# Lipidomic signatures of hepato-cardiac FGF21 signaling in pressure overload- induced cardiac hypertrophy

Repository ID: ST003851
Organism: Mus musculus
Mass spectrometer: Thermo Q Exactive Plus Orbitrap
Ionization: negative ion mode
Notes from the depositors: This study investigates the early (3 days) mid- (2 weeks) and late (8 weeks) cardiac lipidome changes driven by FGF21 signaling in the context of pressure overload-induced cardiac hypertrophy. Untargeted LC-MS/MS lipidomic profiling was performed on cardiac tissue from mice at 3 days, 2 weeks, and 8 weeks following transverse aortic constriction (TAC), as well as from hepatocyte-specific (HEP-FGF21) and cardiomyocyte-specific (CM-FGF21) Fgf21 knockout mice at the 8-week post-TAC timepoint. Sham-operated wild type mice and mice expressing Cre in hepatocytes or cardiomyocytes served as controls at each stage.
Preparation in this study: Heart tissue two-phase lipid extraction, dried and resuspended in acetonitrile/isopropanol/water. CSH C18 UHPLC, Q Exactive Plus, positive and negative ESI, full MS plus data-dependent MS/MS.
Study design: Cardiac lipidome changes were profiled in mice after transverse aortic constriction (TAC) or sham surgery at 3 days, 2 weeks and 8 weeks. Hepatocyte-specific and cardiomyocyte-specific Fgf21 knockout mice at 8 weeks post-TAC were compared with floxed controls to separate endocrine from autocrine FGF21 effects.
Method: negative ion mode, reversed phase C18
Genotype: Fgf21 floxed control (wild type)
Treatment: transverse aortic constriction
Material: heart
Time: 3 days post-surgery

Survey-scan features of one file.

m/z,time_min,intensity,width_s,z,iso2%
157.8997,6.34,1.1e5,5,-,-
194.9049,6.34,1.1e5,4,-,-
298.8657,6.34,9.8e4,9,-,-
331.8294,6.34,8.6e4,7,-,-
297.8679,6.34,8.2e4,7,-,-
535.0218,6.34,6.1e4,46,-,-
820.5509,6.35,2.0e5,9,1,-
343.8534,6.35,2.0e5,7,-,-
871.4441,6.35,1.9e5,5,1,-
473.2829,6.35,1.8e5,7,-,-
845.4284,6.35,1.6e5,3,-,-
314.8609,6.35,1.6e5,11,-,-
866.5927,6.35,1.4e5,6,-,-
392.8385,6.35,9.6e4,6,-,-
349.0134,6.35,8.2e4,24,-,-
356.9080,6.35,7.8e4,8,-,-
198.8734,6.35,7.0e4,6,-,-
230.9879,6.35,6.9e4,7,-,-
177.9020,6.35,6.6e4,14,-,-
531.3499,6.37,2.9e5,5,-,-
847.5345,6.37,2.8e5,6,1,-
340.8600,6.37,2.7e5,6,-,-
325.1848,6.37,2.6e5,6,-,-
911.4384,6.37,2.2e5,5,-,-
923.4375,6.37,2.0e5,5,-,-
800.5244,6.37,1.9e5,6,-,-
339.2004,6.37,1.7e5,8,-,-
311.1691,6.37,1.7e5,7,-,-
586.2971,6.37,1.3e5,5,-,-
297.1627,6.37,1.3e5,10,-,-
766.5406,6.37,1.0e5,6,-,-
861.5429,6.37,8.5e4,5,-,-
528.2385,6.37,8.2e4,5,-,-
297.1531,6.37,8.0e4,5,-,-
531.2379,6.37,7.6e4,5,-,-
505.3510,6.37,7.1e4,6,-,-
936.4558,6.37,6.8e4,7,-,-
481.0129,6.37,6.7e4,23,-,-
591.0281,6.37,6.0e4,8,-,-
631.0414,6.37,5.9e4,18,-,-
385.0309,6.37,5.8e4,12,-,-
605.0437,6.37,5.8e4,17,-,-
226.9943,6.40,1.6e5,46,-,-
180.9723,6.40,1.2e5,9,-,-
176.9970,6.40,1.1e5,43,-,-
178.9766,6.40,1.1e5,14,-,-
162.9975,6.40,9.9e4,91,-,-
512.2811,6.40,9.5e4,5,-,-
760.4928,6.40,8.8e4,5,-,-
463.0225,6.40,8.4e4,24,-,-
399.0101,6.40,8.2e4,14,-,-
195.0064,6.40,7.5e4,26,-,-
886.4363,6.40,7.2e4,6,-,-
567.0281,6.40,7.2e4,81,-,-
224.9979,6.40,6.8e4,106,-,-
239.0142,6.40,6.0e4,27,-,-
187.9771,6.42,2.8e5,7,-,-
694.4816,6.42,2.4e5,10,1,-
206.9718,6.42,1.7e5,9,-,-
712.4932,6.42,1.7e5,12,-,-
687.5350,6.42,1.2e5,7,-,-
1001.4935,6.42,1.0e5,5,-,-
289.0117,6.42,9.3e4,19,-,-
223.0193,6.42,8.0e4,50,-,-
527.0347,6.42,7.4e4,66,-,-
208.9834,6.42,7.2e4,22,-,-
233.0038,6.43,1.6e5,84,-,-
687.5460,6.43,1.1e5,8,-,-
459.0278,6.43,8.0e4,17,-,-
315.0277,6.43,6.6e4,6,-,-
491.0338,6.43,6.4e4,37,-,-
383.0155,6.45,1.2e5,41,-,-
162.8921,6.46,1.7e5,22,-,-
164.8942,6.46,1.1e5,10,-,-
198.9408,6.46,1.0e5,19,-,-
204.9394,6.47,1.8e5,6,-,-
918.5482,6.47,1.6e5,19,-,-
834.5673,6.47,1.6e5,11,-,-
156.8934,6.47,1.6e5,11,-,-
419.0331,6.47,1.5e5,7,-,-
849.7453,6.47,1.3e5,11,-,-
339.0086,6.47,9.7e4,70,-,-
245.0041,6.47,9.2e4,16,-,-
206.9415,6.47,8.0e4,9,-,-
443.0161,6.47,7.2e4,24,-,-
843.5338,6.48,1.4e5,6,-,-
601.0306,6.48,1.2e5,13,-,-
966.5416,6.48,9.7e4,8,-,-
212.5176,6.48,8.9e4,7,-,-
547.0214,6.48,7.8e4,89,-,-
792.5440,6.49,2.3e5,7,-,-
201.9398,6.49,1.2e5,10,-,-
190.8873,6.49,8.9e4,13,-,-
868.5540,6.49,8.9e4,13,-,-
395.0153,6.50,8.5e4,57,-,-
185.0020,6.50,6.3e4,27,-,-
808.5512,6.51,1.3e5,8,-,-
229.0088,6.51,1.2e5,89,-,-
511.0396,6.51,1.2e5,4,-,-
529.0306,6.51,1.1e5,63,-,-
583.0396,6.51,1.1e5,22,-,-
267.0062,6.51,1.1e5,25,-,-
842.5287,6.52,1.5e5,10,-,-
846.5656,6.52,1.1e5,7,-,-
463.0224,6.52,1.0e5,19,-,-
274.9958,6.52,9.2e4,7,-,-
581.0439,6.52,6.7e4,6,-,-
187.0965,6.52,6.5e4,30,-,-
867.5510,6.53,2.4e5,12,-,-
160.8914,6.53,1.7e5,13,-,-
921.4446,6.53,1.1e5,9,-,-
300.9918,6.53,9.6e4,31,-,-
381.0200,6.53,8.6e4,7,-,-
335.0138,6.53,7.9e4,6,-,-
500.9998,6.53,6.0e4,6,-,-
918.4442,6.54,2.7e5,7,-,-
159.8925,6.54,1.1e5,25,-,-
611.0706,6.54,9.3e4,5,-,-
204.9885,6.54,8.9e4,21,-,-
505.0118,6.54,8.5e4,15,-,-
409.0310,6.54,8.3e4,23,-,-
417.0172,6.54,7.9e4,27,-,-
447.0088,6.54,7.7e4,11,-,-
203.9401,6.54,6.2e4,14,-,-
1001.4927,6.55,1.2e5,16,-,-
183.0063,6.55,9.8e4,27,-,-
543.0463,6.55,9.1e4,13,-,-
515.0516,6.55,7.5e4,28,-,-
187.8877,6.55,5.8e4,4,-,-
333.0185,6.57,1.5e5,25,-,-
716.5036,6.57,1.0e5,10,-,-
499.0210,6.57,8.5e4,22,-,-
657.0559,6.57,8.0e4,6,-,-
525.0556,6.57,7.6e4,12,-,-
195.0064,6.57,7.4e4,23,-,-
399.0099,6.57,6.5e4,15,-,-
559.0214,6.57,6.2e4,23,-,-
870.4394,6.58,2.8e5,6,1,-
223.0192,6.58,1.0e5,6,-,-
453.0181,6.58,9.8e4,30,-,-
519.0268,6.58,8.5e4,25,-,-
639.0288,6.58,8.4e4,3,-,-
725.0437,6.58,7.4e4,4,-,-
798.5294,6.58,7.3e4,7,-,-
673.0508,6.58,7.2e4,6,-,-
633.0369,6.58,6.9e4,21,-,-
403.0020,6.58,6.3e4,8,-,-
575.0527,6.58,6.0e4,21,-,-
159.0649,6.58,5.9e4,6,-,-
815.5648,6.59,1.9e5,17,-,-
415.0213,6.59,1.1e5,25,-,-
497.0245,6.59,1.0e5,23,-,-
281.0051,6.59,8.8e4,4,-,-
345.0183,6.59,8.1e4,13,-,-
397.0310,6.59,7.5e4,27,-,-
980.5190,6.59,7.0e4,6,-,-
161.8927,6.59,6.7e4,10,-,-
286.9961,6.59,6.2e4,14,-,-
605.0435,6.59,6.1e4,9,-,-
447.0276,6.60,8.8e4,33,-,-
224.9978,6.60,8.1e4,21,-,-
629.0251,6.60,7.8e4,23,-,-
367.0204,6.60,7.1e4,23,-,-
279.0064,6.60,6.8e4,20,-,-
487.0205,6.61,1.0e5,13,-,-
385.0116,6.61,8.8e4,13,-,-
800.5449,6.61,8.7e4,8,-,-
212.9971,6.61,8.2e4,11,-,-
823.5694,6.61,8.1e4,11,-,-
303.0075,6.61,7.7e4,27,-,-
418.9963,6.61,7.6e4,5,-,-
413.0254,6.61,7.1e4,9,-,-
607.0589,6.61,7.0e4,23,-,-
683.0541,6.61,5.8e4,3,-,-
1000.4921,6.62,2.8e5,25,-,-
156.9797,6.62,2.1e5,26,-,-
273.0168,6.62,1.4e5,34,-,-
176.9969,6.62,9.7e4,26,-,-
262.9949,6.62,9.6e4,9,-,-
469.0295,6.62,9.2e4,31,-,-
164.9956,6.62,9.2e4,26,-,-
190.9927,6.62,8.8e4,13,-,-
587.0153,6.62,7.7e4,22,-,-
675.0470,6.62,7.4e4,24,-,-
221.0036,6.62,6.9e4,24,-,-
303.0274,6.62,6.5e4,8,-,-
215.0918,6.62,5.9e4,7,-,-
245.0039,6.63,1.0e5,5,-,-
308.9980,6.63,1.0e5,21,-,-
567.0283,6.63,8.4e4,5,-,-
347.0339,6.63,7.3e4,21,-,-
537.0181,6.63,6.9e4,23,-,-
215.0129,6.63,6.6e4,23,-,-
236.9952,6.63,6.3e4,14,-,-
517.0307,6.63,6.2e4,11,-,-
523.0402,6.63,6.1e4,18,-,-
720.4984,6.63,6.0e4,7,-,-
543.0280,6.63,5.9e4,8,-,-
998.4912,6.64,2.5e5,26,-,-
822.5668,6.64,1.6e5,9,-,-
214.9930,6.64,1.0e5,123,-,-
919.5515,6.64,7.8e4,14,-,-
475.0218,6.64,7.7e4,11,-,-
545.0057,6.64,7.4e4,12,-,-
875.5647,6.64,7.2e4,17,-,-
351.0456,6.64,6.9e4,14,-,-
411.0099,6.64,6.4e4,22,-,-
293.0059,6.64,6.1e4,5,-,-
778.5389,6.65,1.3e5,8,1,-
283.0012,6.65,1.2e5,100,-,-
371.0151,6.65,9.5e4,30,-,-
353.0245,6.65,8.9e4,29,-,-
481.0127,6.65,7.9e4,18,-,-
477.0180,6.65,6.2e4,23,-,-
227.0127,6.65,6.1e4,6,-,-
521.0445,6.65,5.9e4,4,-,-
525.0186,6.65,5.8e4,8,-,-
301.0118,6.66,9.8e4,17,-,-
162.9975,6.66,9.8e4,17,-,-
415.0016,6.66,8.2e4,2,-,-
591.0279,6.66,7.4e4,12,-,-
321.0180,6.66,7.3e4,28,-,-
248.9990,6.66,7.2e4,20,-,-
348.9934,6.66,7.0e4,7,-,-
228.9916,6.66,6.9e4,12,-,-
399.0269,6.66,6.3e4,15,-,-
397.0115,6.66,6.3e4,15,-,-
319.0389,6.66,6.1e4,15,-,-
208.9835,6.66,5.8e4,19,-,-
173.9249,6.67,2.1e5,25,-,-
816.5548,6.67,1.5e5,7,-,-
527.0152,6.67,7.3e4,25,-,-
445.0120,6.67,6.9e4,25,-,-
385.0309,6.67,6.9e4,8,-,-
253.0102,6.67,6.4e4,7,-,-
493.0495,6.69,7.6e4,19,-,-
359.0144,6.69,6.0e4,7,-,-
990.5543,6.70,1.4e5,9,1,-
746.5063,6.70,7.6e4,10,-,-
347.0140,6.70,6.0e4,5,-,-
437.0234,6.71,1.0e5,25,-,-
561.0370,6.71,9.5e4,17,-,-
455.0143,6.71,9.2e4,27,-,-
547.0216,6.71,8.2e4,28,-,-
573.0372,6.71,7.0e4,22,-,-
313.0121,6.71,6.6e4,22,-,-
1027.5091,6.71,6.5e4,8,-,-
411.0468,6.71,6.3e4,6,-,-
1024.5081,6.72,1.5e5,10,-,-
212.9973,6.72,1.1e5,23,-,-
365.0248,6.72,8.3e4,31,-,-
358.9955,6.72,7.3e4,18,-,-
812.5248,6.72,6.0e4,11,-,-
433.0119,6.73,1.2e5,18,-,-
180.9882,6.73,9.1e4,17,-,-
230.9881,6.73,9.0e4,17,-,-
240.9903,6.73,7.7e4,24,-,-
433.0483,6.73,6.3e4,23,-,-
207.1382,6.73,6.0e4,11,-,-
683.0343,6.73,5.8e4,8,-,-
533.0058,6.73,5.8e4,9,-,-
1025.5070,6.74,2.2e5,10,1,-
340.8599,6.74,2.0e5,12,-,-
291.0074,6.74,1.6e5,124,-,-
305.0231,6.74,9.3e4,19,-,-
419.0328,6.74,8.8e4,27,-,-
817.5574,6.74,8.3e4,10,-,-
264.9908,6.74,7.6e4,23,-,-
320.9982,6.74,7.0e4,13,-,-
467.0337,6.74,6.6e4,18,-,-
343.8532,6.75,1.2e5,13,-,-
501.0363,6.75,8.8e4,22,-,-
866.5477,6.75,8.5e4,10,-,-
332.9984,6.75,8.3e4,19,-,-
180.9906,6.75,7.9e4,26,-,-
189.0070,6.75,7.7e4,25,-,-
944.5641,6.75,7.4e4,11,1,-
389.0063,6.75,7.0e4,28,-,-
839.5436,6.75,5.8e4,7,-,-
323.0137,6.76,1.6e5,19,-,-
387.0269,6.76,1.1e5,20,-,-
561.0184,6.76,6.4e4,4,-,-
356.9994,6.77,9.2e4,19,-,-
245.0041,6.77,7.3e4,8,-,-
307.0022,6.77,6.7e4,25,-,-
467.0143,6.77,6.6e4,16,-,-
717.0574,6.77,6.4e4,11,-,-
271.0012,6.77,6.3e4,17,-,-
222.9993,6.78,9.9e4,26,-,-
750.5091,6.78,9.3e4,11,-,-
836.5817,6.78,7.3e4,11,-,-
461.0434,6.78,6.5e4,25,-,-
659.5141,6.78,6.4e4,9,-,-
241.0101,6.79,1.8e5,22,-,-
314.8608,6.79,1.0e5,9,-,-
276.9916,6.79,8.4e4,21,-,-
206.9878,6.79,7.8e4,29,-,-
255.0260,6.79,7.7e4,25,-,-
252.9904,6.79,6.1e4,27,-,-
332.8271,6.80,9.7e4,6,-,-
401.0057,6.80,8.7e4,25,-,-
423.0085,6.80,7.3e4,19,-,-
814.5405,6.80,6.8e4,7,-,-
772.5294,6.81,8.0e4,7,-,-
838.5611,6.83,9.4e4,19,-,-
245.0039,6.83,8.2e4,3,-,-
483.0453,6.83,6.4e4,19,-,-
418.9965,6.83,6.1e4,13,-,-
700.4930,6.83,6.0e4,7,-,-
212.9100,6.84,2.0e5,8,-,-
215.8452,6.84,1.7e5,5,-,-
200.1184,6.84,1.0e5,16,-,-
301.9558,6.84,7.9e4,5,-,-
287.9038,6.84,6.9e4,6,-,-
206.9718,6.84,6.8e4,20,-,-
810.5665,6.85,2.8e5,9,1,-
198.8634,6.85,1.4e5,8,-,-
199.8502,6.85,1.1e5,5,-,-
259.9009,6.85,1.0e5,8,-,-
265.0105,6.85,9.2e4,25,-,-
295.0013,6.85,8.1e4,22,-,-
255.0060,6.85,6.9e4,22,-,-
481.0301,6.85,6.5e4,16,-,-
443.0159,6.85,6.4e4,24,-,-
187.1059,6.86,7.6e4,27,-,-
202.8563,6.86,7.3e4,8,-,-
856.5111,6.86,6.5e4,3,-,-
465.0180,6.88,9.0e4,27,-,-
901.4082,6.88,7.5e4,5,-,-
161.9123,6.88,6.7e4,4,-,-
936.4556,6.89,1.9e5,8,-,-
473.2827,6.89,1.1e5,17,-,-
890.4647,6.89,6.5e4,3,-,-
655.0601,6.89,6.2e4,7,-,-
344.9986,6.89,6.0e4,16,-,-
230.9881,6.90,8.5e4,6,-,-
245.0038,6.90,7.8e4,4,-,-
334.9973,6.90,7.2e4,7,-,-
669.0394,6.90,7.2e4,8,-,-
495.0089,6.90,6.6e4,17,-,-
671.0357,6.90,6.3e4,5,-,-
369.0359,6.91,8.0e4,27,-,-
521.0439,6.91,7.3e4,10,-,-
605.0631,6.91,6.8e4,15,-,-
715.0412,6.91,6.8e4,20,-,-
653.0446,6.91,6.2e4,9,-,-
565.0120,6.91,5.8e4,22,-,-
910.4392,6.92,2.8e5,13,-,-
399.0102,6.92,1.1e5,26,-,-
639.0284,6.92,8.3e4,11,-,-
336.9933,6.92,7.2e4,19,-,-
635.0535,6.92,6.8e4,5,-,-
393.0196,6.92,6.5e4,24,-,-
603.0289,6.92,6.5e4,19,-,-
277.0106,6.92,6.2e4,23,-,-
355.0015,6.92,5.9e4,7,-,-
473.0050,6.92,5.8e4,20,-,-
934.4546,6.93,1.7e5,7,1,-
831.4988,6.93,9.4e4,9,-,-
621.0379,6.93,9.4e4,9,-,-
563.0167,6.93,8.9e4,5,-,-
895.5459,6.93,8.6e4,7,-,-
617.0258,6.93,7.5e4,5,-,-
575.0341,6.93,6.8e4,7,-,-
655.0411,6.93,6.4e4,14,-,-
873.5506,6.93,6.2e4,3,-,-
844.5506,6.94,2.3e5,11,-,-
182.9863,6.94,7.6e4,18,-,-
224.9951,6.94,7.5e4,27,-,-
579.0469,6.94,7.1e4,6,-,-
509.0440,6.94,6.6e4,22,-,-
543.0097,6.94,5.8e4,6,-,-
975.4900,6.95,1.6e5,13,-,-
527.0348,6.95,1.2e5,35,-,-
591.0476,6.95,9.7e4,18,-,-
431.0160,6.95,9.1e4,24,-,-
559.0408,6.95,7.9e4,7,-,-
284.9971,6.95,7.7e4,25,-,-
665.0438,6.95,6.4e4,23,-,-
707.0532,6.95,6.1e4,25,-,-
473.0253,6.95,6.1e4,6,-,-
471.0089,6.95,5.9e4,15,-,-
429.0187,6.95,5.9e4,7,-,-
830.4965,6.97,1.6e5,12,-,-
495.0284,6.97,1.1e5,7,-,-
597.0554,6.97,7.2e4,23,-,-
627.0287,6.97,6.8e4,16,-,-
651.0480,6.97,6.0e4,4,-,-
571.0223,6.98,1.1e5,3,-,-
252.9938,6.98,8.2e4,17,-,-
619.0219,6.98,8.1e4,15,-,-
297.1531,6.98,6.8e4,7,-,-
601.0509,6.98,6.5e4,7,-,-
479.0155,6.98,6.4e4,3,-,-
976.4913,6.99,1.5e5,12,-,-
796.5288,6.99,1.3e5,11,-,-
905.3994,6.99,1.3e5,5,-,-
298.9961,6.99,9.7e4,7,-,-
331.0216,6.99,9.1e4,7,-,-
637.0322,6.99,8.3e4,6,-,-
